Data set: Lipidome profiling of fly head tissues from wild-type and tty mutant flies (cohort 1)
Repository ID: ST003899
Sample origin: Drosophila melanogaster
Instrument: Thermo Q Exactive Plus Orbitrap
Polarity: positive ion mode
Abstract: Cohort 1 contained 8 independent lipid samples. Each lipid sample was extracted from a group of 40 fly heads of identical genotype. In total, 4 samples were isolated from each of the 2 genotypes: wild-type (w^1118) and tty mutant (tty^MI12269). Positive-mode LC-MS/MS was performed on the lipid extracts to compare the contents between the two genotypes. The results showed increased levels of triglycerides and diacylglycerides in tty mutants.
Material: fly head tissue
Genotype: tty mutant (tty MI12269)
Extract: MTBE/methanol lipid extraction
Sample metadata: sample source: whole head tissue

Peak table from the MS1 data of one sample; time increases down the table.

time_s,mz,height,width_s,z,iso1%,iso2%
765,759.475,8.6e4,6,-,-,-
765,677.691,8.5e4,5,-,-,-
766,812.544,2.6e5,8,1,59,-
766,536.303,8.1e4,8,-,-,-
766,394.318,6.4e4,10,-,-,-
766,366.264,6.2e4,6,-,-,-
766,395.331,4.7e5,12,1,34,-
766,675.478,2.5e5,10,-,-,-
766,676.510,1.9e5,9,-,-,-
766,565.519,1.5e5,9,1,48,-
766,801.941,1.3e5,8,-,-,-
766,825.549,9.3e4,13,-,-,-
766,649.901,7.6e4,7,-,-,-
766,602.490,6.5e4,8,-,-,-
767,744.543,2.9e5,9,-,-,-
767,524.431,2.6e5,11,1,44,-
767,771.515,1.4e5,5,-,-,-
767,750.537,1.3e5,8,-,-,-
767,759.958,1.2e5,5,-,-,-
767,703.407,9.5e4,2,-,-,-
767,378.323,7.5e4,6,-,-,-
767,548.613,6.7e4,7,-,-,-
767,638.433,1.2e5,11,-,-,-
767,429.373,1.0e5,7,-,-,-
767,601.498,9.0e4,6,-,-,-
767,591.947,8.2e4,9,-,-,-
767,373.322,8.0e4,5,-,-,-
767,653.452,6.9e4,4,-,-,-
768,844.569,4.8e5,12,1,52,18
768,800.542,2.6e5,13,1,70,-
768,551.329,2.0e5,9,-,-,-
768,979.764,1.6e5,6,-,-,-
768,411.431,1.2e5,9,-,-,-
768,568.355,1.0e5,7,-,-,-
768,374.399,8.8e4,13,-,-,-
768,615.535,8.4e4,8,-,-,-
768,416.410,6.5e4,5,-,-,-
768,694.529,3.3e5,15,-,-,-
768,758.449,1.8e5,9,-,-,-
768,893.482,1.6e5,5,-,-,-
768,388.355,1.0e5,10,-,-,-
768,349.346,8.6e4,8,-,-,-
768,666.487,6.0e4,2,-,-,-
769,749.533,3.4e5,9,-,-,-
769,828.574,3.0e5,12,1,58,-
769,533.356,1.1e5,6,-,-,-
769,652.448,8.4e4,6,-,-,-
769,908.623,6.7e4,4,-,-,-
769,684.457,5.2e5,9,1,44,-
769,865.571,4.6e5,10,-,-,-
769,684.541,2.7e5,9,1,63,-
769,878.620,2.5e5,5,1,58,-
769,522.460,2.2e5,3,-,-,-
769,765.536,2.1e5,6,-,-,-
769,637.518,1.6e5,9,-,-,-
769,847.569,1.4e5,9,-,-,-
769,735.582,9.7e4,9,-,-,-
769,409.404,9.6e4,4,-,-,-
769,368.264,9.0e4,20,-,-,-
770,885.546,4.6e5,9,1,67,-
770,978.760,2.3e5,12,-,-,-
770,831.658,2.3e5,10,1,46,-
770,741.528,2.1e5,6,2,121,-
770,734.472,1.9e5,7,1,45,-
770,412.415,1.7e5,6,-,-,-
770,817.642,1.6e5,13,-,-,-
770,700.404,1.2e5,3,-,-,-
770,851.563,8.9e4,8,-,-,-
770,869.594,8.2e4,8,-,-,-
770,749.580,7.3e4,4,-,-,-
771,512.431,3.8e5,11,-,-,-
771,521.456,3.4e5,10,-,-,-
771,674.557,2.3e5,8,1,49,-
771,889.664,1.4e5,7,-,-,-
771,311.294,6.5e4,4,-,-,-
771,311.258,6.0e4,4,-,-,-
771,679.539,4.5e5,7,-,-,-
771,386.399,2.2e5,9,-,-,-
771,526.410,1.0e5,12,-,-,-
772,502.437,6.6e5,11,1,16,-
772,887.553,1.2e5,5,-,-,-
772,892.591,1.1e5,3,-,-,-
772,571.472,9.1e4,4,-,-,-
772,483.404,5.0e5,12,1,40,-
772,505.386,3.2e5,12,1,44,-
772,812.959,2.2e5,7,-,-,-
772,420.268,2.1e5,10,-,-,-
772,734.576,2.0e5,8,-,-,-
772,718.414,1.3e5,7,-,-,-
772,416.446,1.3e5,9,-,-,-
772,340.349,1.2e5,6,-,-,-
772,729.917,9.3e4,10,-,-,-
772,587.540,8.5e4,9,-,-,-
772,892.982,7.8e4,5,-,-,-
773,811.954,4.3e5,10,2,101,-
773,803.561,1.5e5,8,-,-,-
773,763.597,1.3e5,5,-,-,-
773,663.507,1.2e5,4,-,-,-
773,685.552,1.1e5,6,-,-,-
773,740.939,1.0e5,8,-,-,-
773,328.321,9.8e4,10,-,-,-
773,652.482,9.6e4,8,-,-,-
773,646.517,8.9e4,9,-,-,-
773,400.254,8.8e4,6,-,-,-
773,521.432,8.7e4,9,-,-,-
773,470.420,8.1e4,5,-,-,-
773,802.535,5.9e5,7,1,46,-
773,462.146,2.9e5,9,1,27,-
773,528.499,2.1e5,9,-,-,-
773,768.494,1.9e5,11,1,60,-
773,731.167,1.5e5,11,-,-,-
773,775.547,1.5e5,13,-,-,-
773,428.381,1.4e5,11,-,-,-
773,758.949,1.2e5,7,2,103,-
773,445.408,1.1e5,6,-,-,-
774,648.516,6.7e5,10,-,-,-
774,528.462,4.0e5,10,1,31,-
774,792.555,2.4e5,9,-,-,-
774,812.530,2.0e5,5,-,-,-
774,591.535,1.5e5,12,-,-,-
774,513.434,1.4e5,14,-,-,-
774,668.619,1.1e5,9,-,-,-
774,570.509,1.0e5,12,-,-,-
774,308.279,9.6e4,4,-,-,-
774,398.399,6.8e4,10,-,-,-
775,813.458,1.4e5,5,-,-,-
775,453.394,4.3e5,9,-,-,-
775,427.378,3.9e5,10,-,-,-
775,444.405,3.1e5,9,-,-,-
775,471.404,1.5e5,9,-,-,-
775,792.528,1.3e5,11,-,-,-
775,445.120,6.7e4,4,-,-,-
776,790.523,6.6e5,17,-,-,-
776,772.549,1.2e5,7,-,-,-
776,540.499,1.1e5,6,-,-,-
776,434.882,8.2e4,15,-,-,-
776,336.326,7.4e4,12,-,-,-
776,811.529,5.8e5,12,-,-,-
776,430.462,3.8e5,11,1,28,-
776,649.518,1.8e5,8,-,-,-
776,548.451,9.4e4,3,-,-,-
776,804.540,8.1e4,4,-,-,-
776,397.346,5.9e4,4,-,-,-
777,792.575,5.8e5,13,-,-,-
777,906.606,2.3e5,9,1,47,-
777,627.362,1.7e5,6,-,-,-
777,339.211,1.6e5,8,-,-,-
777,454.397,1.4e5,11,-,-,-
777,547.447,1.3e5,4,-,-,-
777,699.503,1.2e5,4,-,-,-
777,444.441,1.2e5,4,-,-,-
777,682.498,1.1e5,10,-,-,-
777,791.527,3.4e5,15,-,-,-
777,628.365,1.4e5,7,-,-,-
777,603.497,9.4e4,6,-,-,-
777,666.508,9.4e4,3,-,-,-
777,606.545,8.7e4,11,-,-,-
778,547.472,6.3e5,12,-,-,-
778,377.320,3.5e5,8,-,-,-
778,686.557,2.7e5,10,1,45,-
778,553.639,1.5e5,8,-,-,-
778,547.463,8.9e4,5,-,-,-
778,389.345,8.5e4,5,-,-,-
778,307.248,7.6e4,4,-,-,-
778,793.578,3.1e5,11,-,-,-
778,681.494,2.6e5,7,-,-,-
778,750.952,2.1e5,7,-,-,-
779,656.909,2.3e5,5,-,-,-
779,642.505,1.9e5,9,-,-,-
779,857.674,1.8e5,9,-,-,-
779,604.518,1.4e5,7,-,-,-
779,737.603,1.2e5,10,-,-,-
779,721.501,1.0e5,8,-,-,-
779,548.459,1.0e5,7,-,-,-
779,711.477,4.7e5,10,-,-,-
779,794.508,1.7e5,11,-,-,-
779,775.596,1.6e5,13,-,-,-
779,790.613,1.2e5,9,-,-,-
780,597.488,2.9e5,9,-,-,-
780,863.628,1.5e5,10,-,-,-
780,547.448,1.5e5,14,-,-,-
780,629.550,1.3e5,8,-,-,-
780,836.536,9.5e4,4,-,-,-
780,760.565,6.8e5,11,-,-,-
780,378.323,1.5e5,8,-,-,-
780,757.213,1.3e5,10,-,-,-
781,710.416,3.7e5,9,-,-,-
781,547.457,2.3e5,6,-,-,-
781,512.467,1.6e5,13,-,-,-
781,776.543,5.6e5,16,1,61,-
781,720.496,1.8e5,8,-,-,-
781,767.543,1.7e5,5,-,-,-
781,409.404,1.4e5,18,-,-,-
781,311.258,1.1e5,7,-,-,-
781,795.514,1.0e5,4,-,-,-
782,750.451,3.2e5,7,1,46,-
782,548.476,2.7e5,12,-,-,-
782,534.452,2.5e5,6,1,55,-
782,518.493,1.5e5,9,-,-,-
782,426.430,1.4e5,11,-,-,-
782,432.332,1.3e5,4,-,-,-
782,597.470,1.2e5,9,-,-,-
782,344.157,1.1e5,4,-,-,-
782,307.190,6.8e4,4,-,-,-
782,554.514,5.1e5,7,-,-,-
782,641.501,4.1e5,9,-,-,-
782,710.916,2.9e5,9,-,-,-
782,704.566,2.8e5,7,1,53,-
782,814.605,2.1e5,10,1,59,-
782,490.462,1.9e5,5,-,-,-
782,839.627,1.8e5,9,-,-,-
782,580.538,1.4e5,6,-,-,-
782,337.346,1.2e5,20,-,-,-
783,536.504,5.3e5,10,1,43,-
783,528.453,4.2e5,12,-,-,-
783,862.625,4.0e5,9,-,-,-
783,802.558,3.1e5,12,-,-,-
783,681.549,3.0e5,10,-,-,-
783,742.520,1.8e5,9,-,-,-
783,839.563,1.7e5,8,-,-,-
783,526.483,1.5e5,9,-,-,-
783,427.369,1.3e5,10,-,-,-
783,767.541,1.2e5,7,2,136,-
783,538.519,1.2e5,10,-,-,-
783,825.611,1.0e5,3,-,-,-
783,758.215,9.3e4,4,-,-,-
783,318.191,7.6e4,5,-,-,-
783,856.590,2.1e5,8,-,-,-
783,809.573,1.9e5,16,-,-,-
783,858.677,1.4e5,6,-,-,-
783,907.610,1.0e5,4,-,-,-
784,579.535,3.0e5,7,-,-,-
784,555.518,2.6e5,4,-,-,-
784,692.502,2.3e5,10,-,-,-
784,307.248,1.1e5,6,-,-,-
784,700.563,4.2e5,6,-,-,-
784,598.491,1.5e5,9,-,-,-
784,711.418,1.4e5,7,-,-,-
784,383.352,1.3e5,8,-,-,-
784,368.264,7.2e4,6,-,-,-
784,458.420,6.3e4,3,-,-,-
785,808.570,4.0e5,14,-,-,-
785,573.460,1.9e5,7,-,-,-
785,803.561,1.7e5,12,-,-,-
785,709.548,5.9e5,10,-,-,-
785,678.497,5.8e5,9,-,-,-
785,680.544,4.8e5,10,-,-,-
785,574.491,4.5e5,12,-,-,-
785,491.409,3.7e5,9,-,-,-
785,830.590,3.1e5,7,1,58,-
785,649.528,2.1e5,7,-,-,-
785,535.472,1.6e5,6,-,-,-
785,802.616,1.4e5,5,-,-,-
785,703.538,1.3e5,8,-,-,-
785,913.590,1.3e5,6,-,-,-
785,354.373,1.2e5,6,-,-,-
785,344.157,1.2e5,5,-,-,-
785,416.373,8.6e4,7,-,-,-
785,594.944,8.4e4,5,-,-,-
786,573.471,2.4e5,4,-,-,-
786,357.336,1.8e5,5,-,-,-
786,381.372,1.5e5,10,-,-,-
786,509.420,3.1e5,3,1,33,-
786,849.584,2.4e5,7,-,-,-
787,679.540,4.0e5,9,-,-,-
787,869.372,2.3e5,9,1,64,-
787,497.420,1.8e5,5,-,-,-
787,648.912,1.5e5,5,-,-,-
788,397.346,3.5e5,12,-,-,-
788,538.447,1.5e5,5,-,-,-
788,531.402,1.4e5,5,-,-,-
788,755.889,1.1e5,12,-,-,-
788,492.413,1.1e5,9,-,-,-
788,801.610,2.3e5,12,-,-,-
788,793.541,1.4e5,4,-,-,-
788,679.500,1.3e5,8,-,-,-
789,764.543,4.7e5,10,1,60,37
789,747.564,4.4e5,10,-,-,-
789,684.513,3.2e5,8,-,-,-
789,834.585,2.2e5,17,-,-,-
789,781.055,2.0e5,3,-,-,-
789,752.463,1.4e5,9,-,-,-
789,743.587,1.2e5,3,-,-,-
789,589.556,1.0e5,7,-,-,-
789,516.426,2.4e5,12,-,-,-
789,816.630,2.2e5,10,-,-,-
789,737.641,1.6e5,6,-,-,-
789,781.873,1.3e5,10,-,-,-
790,479.409,2.3e5,10,-,-,-
790,820.524,1.5e5,8,-,-,-
790,762.649,1.3e5,6,-,-,-
790,766.521,5.5e5,9,1,48,-
790,806.557,3.0e5,7,-,-,-
790,742.582,2.6e5,8,-,-,-
790,521.496,9.5e4,3,-,-,-
791,683.509,6.6e5,7,-,-,-
791,691.538,3.4e5,8,-,-,-
791,573.474,3.1e5,7,1,60,-
791,643.517,2.7e5,5,-,-,-
791,530.478,2.6e5,4,-,-,-
791,516.453,1.7e5,10,-,-,-
791,713.900,1.1e5,5,-,-,-
791,802.615,1.0e5,3,-,-,-
791,815.627,3.8e5,13,-,-,-
791,505.456,1.8e5,7,-,-,-
792,561.488,1.5e5,5,-,-,-
792,398.350,1.3e5,11,-,-,-
792,430.389,2.0e5,12,-,-,-
792,520.483,1.4e5,4,-,-,-
792,561.472,1.0e5,4,-,-,-
793,605.550,2.6e5,14,1,59,-
793,840.623,2.0e5,8,-,-,-
793,769.054,1.6e5,4,-,-,-
793,833.674,1.5e5,7,-,-,-
793,510.488,5.0e5,10,1,35,-
793,507.402,3.8e5,7,-,-,-
793,682.561,3.3e5,8,-,-,-
793,427.378,1.7e5,3,-,-,-
793,573.476,1.6e5,5,-,-,-
793,572.525,1.4e5,10,-,-,-
793,574.464,1.3e5,4,-,-,-
794,673.528,6.7e5,9,1,41,-
794,492.477,2.2e5,8,-,-,-
794,520.494,1.8e5,8,-,-,-
794,553.466,1.8e5,9,-,-,-
794,651.285,9.6e4,7,-,-,-
795,487.426,1.5e5,8,-,-,-
795,731.923,1.3e5,8,-,-,-
795,792.537,4.2e5,12,-,-,-
795,599.473,2.7e5,4,-,-,-
795,703.538,2.4e5,8,-,-,-
795,508.405,1.6e5,8,-,-,-
795,399.347,1.6e5,4,-,-,-
795,739.881,1.3e5,4,-,-,-
796,769.537,2.8e5,9,-,-,-
796,773.578,1.9e5,8,-,-,-
796,834.678,1.7e5,4,-,-,-
796,841.642,4.9e5,10,-,-,-
796,552.462,3.7e5,7,-,-,-
797,722.512,3.2e5,6,-,-,-
797,600.507,4.1e5,11,-,-,-
797,556.530,2.7e5,8,-,-,-
797,763.529,1.3e5,3,-,-,-
798,730.583,6.7e5,8,-,-,-
798,549.462,3.6e5,3,-,-,-
798,842.646,3.4e5,9,-,-,-
798,827.626,3.3e5,10,1,84,-
799,792.630,3.3e5,6,-,-,-
799,793.541,2.4e5,13,-,-,-
799,762.527,2.0e5,5,-,-,-
799,599.479,4.2e5,3,1,59,-
799,702.588,3.1e5,8,-,-,-
800,859.690,3.8e5,8,-,-,-
800,731.587,2.5e5,10,-,-,-
800,724.528,2.0e5,10,-,-,-
800,689.932,1.6e5,4,-,-,-
800,549.473,6.0e5,9,1,48,-
800,769.558,2.7e5,6,-,-,-
801,816.575,6.7e5,11,-,-,-
801,791.626,5.6e5,7,-,-,-
801,757.907,2.5e5,11,1,58,-
801,816.623,2.0e5,4,-,-,-
801,601.486,1.4e5,4,-,-,-
801,531.471,1.4e5,7,-,-,-
802,796.584,3.5e5,18,-,-,-
802,680.514,2.8e5,11,-,-,-
802,712.572,2.2e5,7,-,-,-
802,742.574,1.3e5,5,-,-,-
802,556.494,1.0e5,4,-,-,-
802,777.610,3.7e5,12,1,58,-
802,368.388,3.2e5,8,-,-,-
802,845.674,2.5e5,6,-,-,-
803,817.577,4.3e5,11,-,-,-
803,759.241,1.7e5,11,-,-,-
803,388.415,1.4e5,7,-,-,-
803,679.510,6.4e5,13,-,-,-
803,599.488,3.5e5,10,-,-,-
803,703.591,2.6e5,7,-,-,-
803,542.442,2.1e5,4,-,-,-
803,551.494,1.8e5,9,-,-,-
804,575.473,1.5e5,3,-,-,-
804,578.660,2.2e5,9,-,-,-
804,762.528,1.9e5,4,-,-,-
805,481.425,6.3e5,13,1,38,-
805,724.573,2.1e5,8,-,-,-
805,533.417,1.8e5,14,-,-,-
805,746.615,2.9e5,3,-,-,-
805,388.342,2.0e5,4,-,-,-
805,360.180,1.5e5,7,-,-,-
806,494.428,4.7e5,11,-,-,-
806,576.489,3.4e5,3,-,-,-
806,575.489,6.1e5,5,1,42,41
806,669.532,2.4e5,13,-,-,-
807,707.571,2.0e5,8,-,-,-
807,536.504,4.2e5,8,1,36,-
807,749.578,3.6e5,11,-,-,-
807,555.518,2.7e5,14,-,-,-
807,499.436,2.2e5,12,-,-,-
807,566.478,1.7e5,7,-,-,-
807,783.888,1.3e5,4,-,-,-
